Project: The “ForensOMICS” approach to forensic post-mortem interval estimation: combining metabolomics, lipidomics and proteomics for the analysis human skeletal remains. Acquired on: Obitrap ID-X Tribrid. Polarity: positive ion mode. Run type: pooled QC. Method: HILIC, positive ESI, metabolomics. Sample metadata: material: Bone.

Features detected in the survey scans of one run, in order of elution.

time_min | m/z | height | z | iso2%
3.42 | 607.7633 | 6.9e4 | - | -
3.42 | 254.1594 | 6.8e4 | - | -
3.42 | 665.9208 | 6.7e4 | - | -
3.42 | 458.2611 | 6.6e4 | - | -
3.42 | 240.1339 | 6.6e4 | - | -
3.42 | 524.4516 | 6.5e4 | - | -
3.42 | 355.1612 | 6.1e4 | - | -
3.42 | 775.9859 | 5.2e4 | - | -
3.43 | 579.4259 | 4.3e5 | 2 | -
3.43 | 623.9537 | 3.5e5 | 2 | -
3.43 | 755.5307 | 3.3e5 | 1 | -
3.43 | 228.1339 | 2.6e5 | - | -
3.43 | 491.3740 | 2.3e5 | - | -
3.43 | 594.4446 | 2.1e5 | - | -
3.43 | 548.3930 | 2.0e5 | 3 | -
3.43 | 563.4029 | 2.0e5 | - | -
3.43 | 250.1159 | 1.9e5 | - | -
3.43 | 115.0863 | 1.8e5 | - | -
3.43 | 231.1700 | 1.5e5 | - | -
3.43 | 578.0782 | 1.5e5 | - | -
3.43 | 858.1001 | 1.5e5 | - | -
3.43 | 513.8884 | 1.5e5 | - | -
3.43 | 300.2013 | 1.3e5 | - | -
3.43 | 734.5214 | 1.2e5 | - | -
3.43 | 185.0918 | 1.1e5 | - | -
3.43 | 721.5063 | 1.1e5 | 1 | -
3.43 | 905.6952 | 1.1e5 | - | -
3.43 | 534.3871 | 9.6e4 | - | -
3.43 | 553.7244 | 9.6e4 | - | -
3.43 | 599.3794 | 9.5e4 | - | -
3.43 | 144.1017 | 8.5e4 | - | -
3.43 | 552.4831 | 8.2e4 | - | -
3.43 | 596.5090 | 8.1e4 | - | -
3.43 | 192.1380 | 8.1e4 | - | -
3.43 | 964.7134 | 7.3e4 | 1 | -
3.43 | 700.5563 | 7.2e4 | - | -
3.43 | 389.2578 | 7.1e4 | - | -
3.43 | 286.1870 | 6.9e4 | - | -
3.43 | 924.1385 | 6.8e4 | 2 | -
3.43 | 268.0900 | 6.0e4 | - | -
3.43 | 757.0355 | 5.3e4 | - | -
3.43 | 537.5348 | 5.3e4 | - | -
3.43 | 614.4833 | 5.2e4 | - | -
3.43 | 436.3994 | 5.2e4 | - | -
3.43 | 426.2347 | 5.1e4 | - | -
3.43 | 227.1751 | 5.1e4 | - | -
3.43 | 373.2085 | 5.1e4 | - | -
3.45 | 126.0547 | 3.6e5 | - | -
3.45 | 294.1421 | 1.8e5 | - | -
3.45 | 255.1335 | 5.3e4 | - | -
3.48 | 210.0846 | 3.9e5 | - | -
3.48 | 287.0998 | 3.8e5 | 1 | -
3.48 | 645.9667 | 3.8e5 | - | -
3.48 | 121.0394 | 2.4e5 | - | -
3.48 | 453.3435 | 2.1e5 | 1 | -
3.48 | 213.1230 | 2.1e5 | - | -
3.48 | 272.1601 | 2.0e5 | - | -
3.48 | 857.5980 | 2.0e5 | - | -
3.48 | 483.3764 | 1.7e5 | - | -
3.48 | 734.5206 | 1.5e5 | - | -
3.48 | 328.1499 | 1.5e5 | - | -
3.48 | 539.0488 | 1.4e5 | - | -
3.48 | 621.7695 | 1.2e5 | 3 | -
3.48 | 580.4288 | 1.1e5 | - | -
3.48 | 665.9199 | 1.1e5 | - | -
3.48 | 167.0812 | 1.1e5 | - | -
3.48 | 593.0879 | 1.0e5 | - | -
3.48 | 511.3268 | 1.0e5 | - | -
3.48 | 568.7341 | 9.8e4 | - | -
3.48 | 554.0585 | 9.4e4 | - | -
3.48 | 287.1598 | 9.3e4 | - | -
3.48 | 131.0812 | 9.2e4 | - | -
3.48 | 184.1078 | 9.2e4 | - | -
3.48 | 114.0547 | 9.2e4 | - | -
3.48 | 130.0496 | 8.7e4 | - | -
3.48 | 506.3922 | 8.7e4 | - | -
3.48 | 251.0805 | 7.9e4 | - | -
3.48 | 514.3899 | 7.7e4 | - | -
3.48 | 651.1203 | 6.8e4 | - | -
3.48 | 598.4190 | 6.3e4 | - | -
3.48 | 170.0921 | 5.6e4 | - | -
3.48 | 350.1323 | 5.3e4 | - | -
3.48 | 412.2192 | 5.3e4 | - | -
3.48 | 572.9332 | 5.2e4 | - | -
3.48 | 508.9940 | 5.1e4 | - | -
3.49 | 102.0547 | 2.9e5 | - | -
3.49 | 726.5230 | 2.8e5 | - | -
3.49 | 756.0319 | 2.7e5 | - | -
3.49 | 229.0986 | 1.5e5 | - | -
3.49 | 624.4548 | 1.5e5 | - | -
3.49 | 482.4049 | 1.2e5 | - | -
3.49 | 879.6110 | 1.2e5 | - | -
3.49 | 142.0972 | 9.8e4 | - | -
3.49 | 705.0113 | 9.7e4 | - | -
3.49 | 177.0768 | 9.6e4 | - | -
3.49 | 477.3097 | 9.1e4 | - | -
3.49 | 655.8799 | 7.6e4 | - | -
3.49 | 129.1020 | 6.3e4 | - | -
3.49 | 153.0631 | 6.3e4 | - | -
3.49 | 526.3302 | 5.4e4 | - | -
